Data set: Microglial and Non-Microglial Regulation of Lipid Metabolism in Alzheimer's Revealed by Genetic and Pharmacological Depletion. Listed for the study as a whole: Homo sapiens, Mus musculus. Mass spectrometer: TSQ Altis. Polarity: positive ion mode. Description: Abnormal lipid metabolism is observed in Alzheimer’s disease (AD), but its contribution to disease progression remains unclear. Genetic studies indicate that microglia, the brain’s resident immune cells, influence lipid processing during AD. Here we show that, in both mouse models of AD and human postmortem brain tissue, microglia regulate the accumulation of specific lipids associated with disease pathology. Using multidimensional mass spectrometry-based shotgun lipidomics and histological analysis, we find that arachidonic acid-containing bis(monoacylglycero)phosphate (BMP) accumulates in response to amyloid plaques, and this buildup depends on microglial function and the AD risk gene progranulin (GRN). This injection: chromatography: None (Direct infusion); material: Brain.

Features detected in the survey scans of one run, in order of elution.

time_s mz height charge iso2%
403 985.8 3.0e5 - -
403 960.1 3.0e5 - -
403 904.1 3.0e5 - -
403 862.3 3.0e5 - -
403 658.9 2.6e5 - -
403 929.1 2.5e5 - -
404 847.8 4.0e5 - -
404 844.0 3.4e5 - -
405 823.9 2.7e5 - -
406 837.8 3.3e5 - -
406 615.0 3.2e5 - -
406 672.5 3.2e5 - -
406 905.1 2.4e5 - -
407 710.2 3.5e5 - -
407 882.1 3.3e5 - -
407 602.6 3.1e5 - -
407 729.8 3.0e5 - -
407 969.0 2.8e5 - -
407 951.0 2.5e5 - -
407 917.1 2.5e5 - -
407 971.9 2.4e5 - -
408 638.4 3.9e5 - -
408 990.3 3.2e5 - -
408 663.2 2.9e5 - -
408 618.3 2.7e5 - -
408 632.0 3.8e5 - -
408 729.4 3.5e5 - -
408 733.0 2.9e5 - -
408 993.1 2.5e5 - -
408 628.9 2.4e5 - -
409 734.2 3.3e5 - -
409 699.0 3.3e5 - -
409 718.2 3.2e5 - -
409 857.0 2.8e5 - -
410 974.0 3.4e5 1 -
410 650.0 3.2e5 - -
410 603.6 3.1e5 - -
410 620.6 2.9e5 - -
410 938.9 2.5e5 - -
411 730.2 4.0e5 - -
